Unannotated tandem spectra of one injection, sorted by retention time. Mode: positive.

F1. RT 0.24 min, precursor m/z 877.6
Peak m/z|Intensity
693.4|22
694.4|15
760.3|19
762.4|18
763.5|76
764.5|100
765.5|41
832.5|22
833.5|20
840.4|29
841.5|21
858.4|53
859.4|63
860.5|26

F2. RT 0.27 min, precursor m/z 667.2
Peak m/z|Intensity
311.3|11
351.4|5
365.2|13
377.4|6
411.2|5
550.6|5
609.4|100
610.4|17
630.3|10
631.3|43
632.3|7
647.4|31
648.4|18
649.4|17

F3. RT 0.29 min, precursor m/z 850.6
Peak m/z|Intensity
455.2|11
675.3|13
690.4|13
693.4|21
718.4|13
736.5|100
737.5|38
738.5|8
791.4|9
805.5|23
813.3|14
831.5|57
832.5|25
833.6|9

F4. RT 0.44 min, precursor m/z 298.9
Peak m/z|Intensity
243.1|3
254.9|4
263.0|4
270.0|4
271.0|6
280.1|20
281.0|32
282.0|11
282.9|100
283.9|5

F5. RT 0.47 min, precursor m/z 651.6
Peak m/z|Intensity
333.2|10
351.2|91
352.2|15
359.3|6
369.2|32
377.2|48
378.4|7
395.2|16
615.1|18
616.2|9
632.0|8
632.5|8
633.3|100
634.3|25

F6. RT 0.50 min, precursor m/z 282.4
Peak m/z|Intensity
222.9|5
224.7|5
247.1|25
248.2|3
264.1|8
265.0|84
266.0|59
266.9|100
267.9|3
268.9|11
282.7|4

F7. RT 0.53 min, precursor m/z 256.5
Peak m/z|Intensity
87.9|19
88.9|14
101.9|17
102.8|18
115.8|11
116.9|10
130.9|7
172.9|11
187.0|10
196.7|29
198.7|100
201.1|9
238.0|18
238.9|22

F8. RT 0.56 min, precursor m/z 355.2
Peak m/z|Intensity
267.0|26
268.0|4
268.9|6
284.9|100
285.8|13
338.9|5

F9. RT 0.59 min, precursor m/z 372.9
Peak m/z|Intensity
254.8|14
256.7|22
312.9|7
314.8|5
329.0|3
336.7|5
354.0|12
355.1|33
356.0|100
357.1|47

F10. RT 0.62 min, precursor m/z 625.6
Peak m/z|Intensity
333.2|10
351.2|100
352.3|15
369.2|32
508.6|5
510.2|7
511.3|9
512.3|5
566.8|6
588.5|6
589.3|6
606.3|30
607.3|92
608.4|18

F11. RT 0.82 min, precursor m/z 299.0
Peak m/z|Intensity
254.9|3
280.1|11
280.9|100
282.0|5
282.9|80
298.7|6

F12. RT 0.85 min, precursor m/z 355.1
Peak m/z|Intensity
266.9|31
267.9|5
268.9|7
284.9|100
285.8|17
339.0|5

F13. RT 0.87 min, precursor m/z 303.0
Peak m/z|Intensity
189.0|4
242.9|5
244.9|11
258.1|5
259.0|6
266.0|5
267.0|6
270.9|9
274.0|5
274.9|8
284.0|38
284.9|100
286.0|16
302.8|5

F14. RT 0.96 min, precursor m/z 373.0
Peak m/z|Intensity
254.7|7
256.7|12
313.0|5
314.0|4
315.0|6
329.0|3
336.0|4
336.9|5
354.1|14
355.0|29
355.9|100
356.9|49

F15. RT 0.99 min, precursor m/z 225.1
Peak m/z|Intensity
164.7|10
192.8|4
196.9|5
206.9|12
207.9|10
208.9|100
209.9|10
210.8|89
212.8|7

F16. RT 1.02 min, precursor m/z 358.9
Peak m/z|Intensity
268.0|10
268.8|23
269.8|40
270.9|21
285.8|26
286.8|71
287.8|100
288.8|36
298.9|7
300.9|11
340.1|19
341.0|61
342.0|17
344.7|8

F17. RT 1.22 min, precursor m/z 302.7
Peak m/z|Intensity
175.9|14
188.9|13
233.8|22
234.8|57
242.9|14
244.9|43
256.9|21
259.0|14
271.0|12
274.3|36
275.0|18
283.9|100
284.8|93
286.0|36

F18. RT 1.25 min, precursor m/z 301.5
Peak m/z|Intensity
118.8|6
128.8|6
226.0|6
232.7|98
242.8|14
254.8|12
256.9|7
265.0|7
269.0|11
272.9|13
282.1|7
282.9|100
284.0|16
284.9|42

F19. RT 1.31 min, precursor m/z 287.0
Peak m/z|Intensity
155.0|3
218.8|7
268.0|4
268.9|84
269.9|100
270.9|87

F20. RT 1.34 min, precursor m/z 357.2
Peak m/z|Intensity
267.0|16
267.9|39
268.9|26
269.9|9
270.9|5
284.8|46
285.9|100
286.8|64
287.9|14
288.9|11
339.0|5
340.0|8
341.0|5

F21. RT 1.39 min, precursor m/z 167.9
Peak m/z|Intensity
78.8|11
110.9|9
120.9|14
122.8|17
125.0|10
138.8|24
139.8|20
140.8|38
148.8|100
149.8|56
150.8|18
152.0|8
152.8|28
154.0|20

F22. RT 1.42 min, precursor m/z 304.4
Peak m/z|Intensity
176.0|16
190.9|14
236.8|25
246.9|28
260.0|29
261.0|14
274.0|30
275.0|17
275.9|15
276.9|16
278.9|27
285.1|40
285.9|100
286.9|53

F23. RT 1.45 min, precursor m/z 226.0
Peak m/z|Intensity
90.7|3
158.7|81
164.9|5
194.0|11
196.9|5
206.9|9
207.9|6
208.9|100
209.9|26
210.9|89
211.8|20
212.8|7

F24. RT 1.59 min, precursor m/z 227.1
Peak m/z|Intensity
90.8|5
158.8|100
194.0|6
208.8|62
209.9|10
210.8|24
211.9|9
212.8|10

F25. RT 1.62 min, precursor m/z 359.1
Peak m/z|Intensity
268.9|24
269.9|39
271.0|17
285.8|32
286.9|67
287.8|100
288.8|36
289.9|16
290.8|65
300.8|18
340.1|20
340.9|88
342.0|25
344.7|13

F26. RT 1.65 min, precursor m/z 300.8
Peak m/z|Intensity
128.8|6
231.9|7
232.8|53
242.8|14
254.8|11
256.9|6
265.0|6
269.1|6
272.0|6
273.0|13
282.0|100
283.0|55
283.8|65
284.9|30

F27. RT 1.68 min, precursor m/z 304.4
Peak m/z|Intensity
176.0|34
236.9|23
244.9|16
247.0|26
260.0|30
260.9|18
269.0|16
274.0|37
275.1|16
277.0|24
278.9|23
285.1|37
285.9|100
287.0|65

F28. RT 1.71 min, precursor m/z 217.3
Peak m/z|Intensity
80.6|100
90.7|14
148.7|10
158.8|5
161.0|4
189.0|4
198.9|14

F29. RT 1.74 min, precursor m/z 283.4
Peak m/z|Intensity
222.7|4
224.7|6
247.2|5
250.2|5
264.9|100
266.0|21
266.9|98
267.9|29
268.9|15
269.8|4
271.0|3

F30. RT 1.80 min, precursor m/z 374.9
Peak m/z|Intensity
256.7|47
258.8|31
306.9|45
314.0|16
315.8|22
316.9|72
317.9|19
331.0|16
338.9|21
345.1|17
356.0|65
357.0|87
358.0|100
359.0|21

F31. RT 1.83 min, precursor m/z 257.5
Peak m/z|Intensity
82.7|8
88.9|16
102.8|23
116.9|15
120.7|32
144.9|9
159.0|8
173.0|12
187.0|14
196.7|29
198.7|100
200.9|16
238.8|28
240.0|10

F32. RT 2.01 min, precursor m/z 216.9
Peak m/z|Intensity
80.6|100
90.7|14
118.7|5
120.9|3
146.9|4
148.7|10
158.8|7
160.9|7
175.1|4
189.0|5
197.9|5
198.8|18

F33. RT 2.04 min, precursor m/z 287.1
Peak m/z|Intensity
218.8|3
268.0|4
268.9|98
269.9|100
270.9|89

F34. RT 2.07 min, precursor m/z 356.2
Peak m/z|Intensity
266.9|32
267.9|8
268.9|9
284.9|100
285.8|21
286.8|12
338.9|5

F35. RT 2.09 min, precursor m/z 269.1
Peak m/z|Intensity
200.7|5
210.9|3
240.9|3
250.0|6
250.9|13
251.9|15
252.8|100
253.8|35
254.8|44
255.8|19
256.9|4

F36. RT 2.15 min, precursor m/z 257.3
Peak m/z|Intensity
80.8|10
88.8|21
102.9|26
117.0|17
120.7|46
130.9|9
159.0|10
173.1|13
187.0|17
188.9|10
196.6|31
198.7|100
201.1|15
238.8|34

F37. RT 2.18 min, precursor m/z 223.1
Peak m/z|Intensity
72.8|6
96.7|10
164.7|45
178.9|4
192.8|11
194.0|4
194.9|6
203.9|5
204.9|22
206.9|84
207.9|5
208.8|100
210.8|29
212.9|4

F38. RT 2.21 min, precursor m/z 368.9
Peak m/z|Intensity
232.8|16
252.8|43
280.9|42
298.6|86
300.8|60
308.8|22
309.9|19
310.8|59
323.0|24
327.1|16
333.0|18
350.0|49
351.0|100
352.1|21

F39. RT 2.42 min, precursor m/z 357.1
Peak m/z|Intensity
266.9|16
267.9|38
268.9|27
269.9|10
270.9|5
284.8|49
285.8|100
286.8|64
287.8|10
338.9|3
339.9|8
341.0|5

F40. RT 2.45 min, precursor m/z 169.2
Peak m/z|Intensity
69.8|3
108.9|5
124.9|3
133.0|4
139.9|5
140.8|23
141.9|4
149.9|5
150.8|100
151.9|9
153.0|13
153.9|8
155.0|13

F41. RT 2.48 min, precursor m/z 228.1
Peak m/z|Intensity
131.9|9
150.9|9
158.7|91
159.9|5
171.0|14
173.1|7
185.0|7
199.0|10
208.9|100
209.9|80
210.9|46
211.9|23
212.8|19
213.9|9

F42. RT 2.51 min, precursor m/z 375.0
Peak m/z|Intensity
256.8|23
258.8|19
306.9|27
316.0|10
316.9|25
330.0|11
331.0|16
339.0|12
346.1|15
348.8|13
356.0|59
357.0|69
358.0|100
359.1|36

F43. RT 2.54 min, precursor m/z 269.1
Peak m/z|Intensity
250.0|6
251.0|10
251.9|16
252.8|100
253.8|39
254.8|47
255.8|19
256.8|5

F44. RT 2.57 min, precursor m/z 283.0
Peak m/z|Intensity
264.0|3
264.9|87
265.9|58
266.9|100
267.9|21
268.9|13

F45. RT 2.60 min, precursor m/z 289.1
Peak m/z|Intensity
220.9|8
269.9|72
270.9|100
271.9|36
272.9|13

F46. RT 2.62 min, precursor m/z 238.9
Peak m/z|Intensity
179.0|12
180.8|23
194.0|14
194.9|14
196.0|13
197.0|15
203.0|11
210.1|13
210.9|31
220.0|58
220.9|100
222.0|21
223.1|18
224.9|22

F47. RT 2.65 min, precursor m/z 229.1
Peak m/z|Intensity
88.9|12
102.9|18
116.9|10
145.1|4
151.0|6
158.9|12
172.9|15
187.1|8
201.0|8
209.9|11
210.9|100
211.9|12
212.9|20
228.9|11

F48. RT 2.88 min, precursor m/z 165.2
Peak m/z|Intensity
94.8|29
106.8|20
107.9|13
108.9|49
119.9|13
120.8|30
121.9|14
122.9|35
134.9|20
136.9|53
138.0|18
146.8|100
147.9|23
150.8|71

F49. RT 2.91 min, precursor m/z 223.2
Peak m/z|Intensity
72.8|7
164.7|12
178.9|5
192.9|12
193.9|7
194.9|11
204.0|6
204.9|24
205.9|11
206.9|90
207.9|14
208.9|100
209.9|14
210.8|33

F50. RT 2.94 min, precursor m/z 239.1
Peak m/z|Intensity
169.0|11
180.9|11
194.1|11
195.0|22
197.0|23
209.1|12
209.9|16
211.0|28
212.0|15
220.1|29
220.9|100
222.0|43
223.0|26
225.0|24

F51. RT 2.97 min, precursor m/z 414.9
Peak m/z|Intensity
326.9|49
327.9|9
344.6|100
345.6|18
369.9|4
370.9|6
396.1|17
397.1|20
398.1|7
399.0|5
405.0|3

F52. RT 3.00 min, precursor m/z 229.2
Peak m/z|Intensity
88.8|12
102.9|15
117.0|9
144.9|6
150.9|7
159.0|10
173.1|11
186.9|9
201.0|9
210.0|7
210.9|100
211.9|17
212.9|21
228.9|9

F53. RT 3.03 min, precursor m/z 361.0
Peak m/z|Intensity
288.0|10
288.9|10
289.9|14
292.8|9
314.1|8
315.0|12
316.0|9
318.1|9
325.1|11
332.2|11
342.0|83
343.0|100
344.1|29
346.8|9

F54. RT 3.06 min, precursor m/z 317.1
Peak m/z|Intensity
171.0|9
256.2|8
260.1|16
270.9|10
272.1|10
273.0|16
274.0|11
280.9|8
288.0|9
289.0|12
290.1|10
298.1|51
299.0|100
300.1|47

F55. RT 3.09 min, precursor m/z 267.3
Peak m/z|Intensity
223.0|5
248.1|10
249.0|35
250.0|27
250.9|100
251.8|29
252.8|61
253.8|19
254.9|9

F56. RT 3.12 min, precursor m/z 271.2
Peak m/z|Intensity
184.8|10
195.0|6
211.0|6
225.0|7
226.1|7
227.1|8
228.1|6
252.0|38
253.0|59
253.9|100
254.8|72
255.8|30
256.8|21
271.0|7

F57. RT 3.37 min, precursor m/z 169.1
Peak m/z|Intensity
108.8|6
123.0|7
123.9|6
124.8|5
133.0|4
139.9|14
140.9|26
141.9|6
149.9|13
150.8|100
151.9|17
152.9|12
154.0|11
155.0|10

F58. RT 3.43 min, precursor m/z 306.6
Peak m/z|Intensity
206.0|8
235.0|9
261.0|13
262.0|12
263.0|21
264.1|10
270.1|11
271.2|7
277.0|9
278.1|12
279.0|14
288.0|80
289.1|100
290.1|7

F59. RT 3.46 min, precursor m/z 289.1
Peak m/z|Intensity
220.8|21
245.1|4
269.9|60
270.9|100
271.9|32
272.9|16

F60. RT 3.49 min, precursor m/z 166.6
Peak m/z|Intensity
78.8|7
106.9|7
108.9|5
109.8|6
110.7|6
120.9|9
122.8|16
124.9|8
138.0|14
139.0|24
147.8|17
148.9|100
149.9|9
152.0|6

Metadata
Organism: Photobacterium halotolerans
Instrument: LTQ FT
Method: flow-probe liquid microjunction sampling, LTQ FT, MS1
Material: microbial culture
Project: 40 Microbial Strains Worldwide Real-Time Metabolomics Using Flow-Probe Raw Thermo Files
